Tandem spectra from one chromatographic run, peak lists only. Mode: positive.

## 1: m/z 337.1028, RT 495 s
TALL (above 40% of base peak) | 337.1059
MEDIUM (10-40%) | 212.1374, 272.9123, 321.1855
SHORT (below 10%) | 175.1346, 321.2390, 333.9369, 335.2191

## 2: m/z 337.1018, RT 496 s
TALL (above 40% of base peak) | 337.1034
SHORT (below 10%) | 167.8589, 176.0424, 268.8449, 280.6951, 319.2755, 335.1244

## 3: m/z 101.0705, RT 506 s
TALL (above 40% of base peak) | 101.0703
MEDIUM (10-40%) | 100.5105

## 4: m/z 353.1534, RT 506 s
TALL (above 40% of base peak) | 353.1548
MEDIUM (10-40%) | 167.1550, 331.1585, 351.1703, 351.1964, 351.2225
SHORT (below 10%) | 193.1735, 204.1162, 234.0224, 305.9487

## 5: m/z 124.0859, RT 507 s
TALL (above 40% of base peak) | 124.0868
MEDIUM (10-40%) | 123.0926, 124.0489, 124.1288

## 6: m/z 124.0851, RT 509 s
TALL (above 40% of base peak) | 124.0862
MEDIUM (10-40%) | 84.8477
SHORT (below 10%) | 110.1549, 112.7534

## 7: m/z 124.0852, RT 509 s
TALL (above 40% of base peak) | 124.0870
MEDIUM (10-40%) | 107.0628

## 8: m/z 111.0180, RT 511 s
TALL (above 40% of base peak) | 99.5098, 109.5150
MEDIUM (10-40%) | 91.5051
SHORT (below 10%) | 77.2869

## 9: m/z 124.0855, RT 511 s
TALL (above 40% of base peak) | 124.0875
MEDIUM (10-40%) | 123.0905, 123.8917

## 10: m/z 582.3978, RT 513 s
TALL (above 40% of base peak) | 582.4026
MEDIUM (10-40%) | 214.1555
SHORT (below 10%) | 115.1454, 173.1717, 173.2110, 174.1566, 177.1516, 302.8294, 360.7936, 369.2612, 507.6824, 527.2793, 543.4013, 579.9315

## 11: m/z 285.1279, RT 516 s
TALL (above 40% of base peak) | 113.0614, 202.8626, 240.2313, 241.2355, 245.8881, 256.8818, 261.8992, 279.9069, 281.8961

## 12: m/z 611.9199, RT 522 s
TALL (above 40% of base peak) | 611.9242
MEDIUM (10-40%) | 115.1143, 173.1533, 174.1541, 272.1990
SHORT (below 10%) | 117.0701, 215.1385, 232.2075, 233.1705, 273.7026, 302.2090, 371.2514, 608.9493, 609.4456

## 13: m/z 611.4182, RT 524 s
TALL (above 40% of base peak) | 611.4233
MEDIUM (10-40%) | 117.0905, 173.1520, 563.3852, 608.9432
SHORT (below 10%) | 82.0375, 115.1153, 170.1631, 172.8598, 174.1557, 175.1321, 191.1585, 424.3714, 559.0825

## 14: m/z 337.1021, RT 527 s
TALL (above 40% of base peak) | 337.1058
SHORT (below 10%) | 182.9634, 239.9272, 256.1529, 270.9702, 279.0895, 285.3556, 303.3076, 306.1513, 320.9861, 321.3051, 335.1816

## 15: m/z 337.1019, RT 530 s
TALL (above 40% of base peak) | 337.1059
SHORT (below 10%) | 203.0706, 208.9098, 229.1404, 235.1633, 257.1479, 263.1576, 301.1296, 331.8766, 335.1812

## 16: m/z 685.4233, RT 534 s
TALL (above 40% of base peak) | 87.0448, 115.1131, 175.1371, 177.1511, 198.8865, 208.9111, 258.8911, 341.1186, 349.1859, 358.8095, 593.4117, 609.3369, 621.3112, 677.4407

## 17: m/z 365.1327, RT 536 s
TALL (above 40% of base peak) | 365.1337
MEDIUM (10-40%) | 157.1189, 232.1030
SHORT (below 10%) | 247.1261, 297.0469, 344.1656, 347.3169

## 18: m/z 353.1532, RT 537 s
TALL (above 40% of base peak) | 353.1551
MEDIUM (10-40%) | 123.0393, 157.0095, 319.0683, 333.3104, 351.1025, 351.2152
SHORT (below 10%) | 267.1196, 351.1800

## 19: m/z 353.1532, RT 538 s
TALL (above 40% of base peak) | 353.1572
MEDIUM (10-40%) | 115.1044, 351.2186
SHORT (below 10%) | 214.9599, 303.2409, 337.2160

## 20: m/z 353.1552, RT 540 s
TALL (above 40% of base peak) | 353.1570
MEDIUM (10-40%) | 217.0442, 351.2155
SHORT (below 10%) | 90.9751, 187.0560, 237.1219, 268.1041, 335.1644

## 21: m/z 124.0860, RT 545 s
TALL (above 40% of base peak) | 124.0872
MEDIUM (10-40%) | 123.0912
SHORT (below 10%) | 124.0268, 124.0438

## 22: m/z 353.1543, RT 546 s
TALL (above 40% of base peak) | 353.1573
MEDIUM (10-40%) | 252.0826, 331.3000, 351.2083
SHORT (below 10%) | 170.9640, 317.9387

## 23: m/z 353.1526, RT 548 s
TALL (above 40% of base peak) | 353.1559
MEDIUM (10-40%) | 133.0842, 241.0879, 284.1418, 307.1375, 334.2023, 351.1404, 351.2155
SHORT (below 10%) | 173.1293, 226.9448, 233.1823

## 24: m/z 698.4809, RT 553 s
TALL (above 40% of base peak) | 698.4879
MEDIUM (10-40%) | 101.0969, 115.1107, 696.0094, 696.5206
SHORT (below 10%) | 115.0792, 173.1555, 243.1718, 357.2854, 369.2642, 411.2821, 485.3527, 640.4772, 665.9556

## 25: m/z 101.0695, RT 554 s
TALL (above 40% of base peak) | 101.0716
MEDIUM (10-40%) | 101.0269

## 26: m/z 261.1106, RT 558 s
TALL (above 40% of base peak) | 261.1085
MEDIUM (10-40%) | 90.9771, 174.9893, 202.0414, 238.8849, 243.0583, 243.0986
SHORT (below 10%) | 134.9515, 149.1308, 221.1677

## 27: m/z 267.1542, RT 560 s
TALL (above 40% of base peak) | 267.1581
MEDIUM (10-40%) | 197.9857, 208.0899, 233.1121

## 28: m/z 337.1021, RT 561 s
TALL (above 40% of base peak) | 337.1049
SHORT (below 10%) | 167.0544, 167.1059, 237.1337, 276.0858, 296.1458, 335.1804, 335.2226, 335.2585, 335.3497

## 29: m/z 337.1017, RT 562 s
TALL (above 40% of base peak) | 337.1043
MEDIUM (10-40%) | 335.1808
SHORT (below 10%) | 151.0949, 184.8912, 235.1323, 238.9126, 249.1534, 267.1522, 302.0801, 307.2663, 317.1397, 319.2818, 335.1425, 335.2056

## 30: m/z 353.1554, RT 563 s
TALL (above 40% of base peak) | 351.2189, 353.1560
MEDIUM (10-40%) | 103.0781, 115.1129, 163.9646, 173.1396, 216.9176, 226.9536, 241.0443, 284.1549, 286.9784, 293.1854, 317.0581, 333.2051

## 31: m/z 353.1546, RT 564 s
TALL (above 40% of base peak) | 353.1542
MEDIUM (10-40%) | 107.9650, 115.1129, 119.0757, 232.9813, 233.1637, 291.1906, 335.2950, 337.1353, 347.6557, 350.8899, 351.2142, 351.2481
SHORT (below 10%) | 335.2403

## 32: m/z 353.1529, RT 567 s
TALL (above 40% of base peak) | 353.1546
MEDIUM (10-40%) | 87.0316, 133.0841, 177.1031, 294.1341, 309.2243, 314.1782, 332.8816, 336.2547, 351.2107, 351.2444
SHORT (below 10%) | 233.9124

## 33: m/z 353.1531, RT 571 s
TALL (above 40% of base peak) | 353.1546
MEDIUM (10-40%) | 216.9645, 294.9372, 351.2147
SHORT (below 10%) | 175.0736, 175.1289, 182.1502, 226.9355, 233.1637, 286.8434, 290.0905, 294.1409, 334.3111, 351.1735

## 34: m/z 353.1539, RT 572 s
TALL (above 40% of base peak) | 353.1578
MEDIUM (10-40%) | 101.0622, 216.9263, 315.1602, 351.2145
SHORT (below 10%) | 103.0761, 157.1218, 175.1289, 216.8941, 297.1061, 302.8351, 308.9057, 326.8702, 347.8525

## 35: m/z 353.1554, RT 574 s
TALL (above 40% of base peak) | 353.1597
MEDIUM (10-40%) | 115.1108, 177.1349, 215.0386, 316.1863, 351.2139
SHORT (below 10%) | 171.0261, 183.0463, 293.2262, 297.3018, 302.8212, 333.2059, 350.4014, 351.1137

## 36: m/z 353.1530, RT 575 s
TALL (above 40% of base peak) | 353.1573
MEDIUM (10-40%) | 195.1211, 216.9306, 223.1028, 319.1928, 351.2156
SHORT (below 10%) | 80.9478, 90.9768, 175.1368, 181.0847, 295.1493, 302.0973, 332.8997, 351.1839

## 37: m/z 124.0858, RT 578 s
TALL (above 40% of base peak) | 124.0855
SHORT (below 10%) | 97.0782

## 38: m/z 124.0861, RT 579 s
TALL (above 40% of base peak) | 124.0858
SHORT (below 10%) | 83.0613

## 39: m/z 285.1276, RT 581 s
TALL (above 40% of base peak) | 233.8971, 240.2256, 241.1525, 255.2602, 262.8922, 269.1381
MEDIUM (10-40%) | 229.0826

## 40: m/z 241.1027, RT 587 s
TALL (above 40% of base peak) | 241.0783, 241.1036, 241.1427
MEDIUM (10-40%) | 240.0929

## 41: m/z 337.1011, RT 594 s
TALL (above 40% of base peak) | 337.1038
SHORT (below 10%) | 278.2971, 319.9973, 335.1831, 335.1897

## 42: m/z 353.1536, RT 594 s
TALL (above 40% of base peak) | 353.1552
MEDIUM (10-40%) | 80.9495, 87.0446, 90.9768, 216.9174, 286.0681, 293.1579, 333.1795, 334.1253, 334.2017, 350.9756, 351.1697, 351.2161

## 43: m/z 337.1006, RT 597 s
TALL (above 40% of base peak) | 337.1035
MEDIUM (10-40%) | 183.0624, 237.9592, 270.9904
SHORT (below 10%) | 251.0018, 296.3307, 303.1469

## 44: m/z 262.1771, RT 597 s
TALL (above 40% of base peak) | 262.1775
MEDIUM (10-40%) | 176.1423, 189.0902, 203.0644, 203.1407, 206.1123, 220.1233, 221.1586, 245.1427

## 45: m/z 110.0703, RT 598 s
TALL (above 40% of base peak) | 110.0708
MEDIUM (10-40%) | 94.0626

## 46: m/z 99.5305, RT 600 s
TALL (above 40% of base peak) | 79.0167, 88.0222, 97.0289
MEDIUM (10-40%) | 87.0009, 89.0009, 91.0064, 97.0106, 98.0076
SHORT (below 10%) | 78.9996

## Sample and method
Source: Homo sapiens
MS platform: maXis
Time: Week 4
Clinical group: healthy
Method: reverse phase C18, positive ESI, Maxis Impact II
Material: skin swab, lower back
Project: Lululemon clothes study
Tags: clothes, beauty
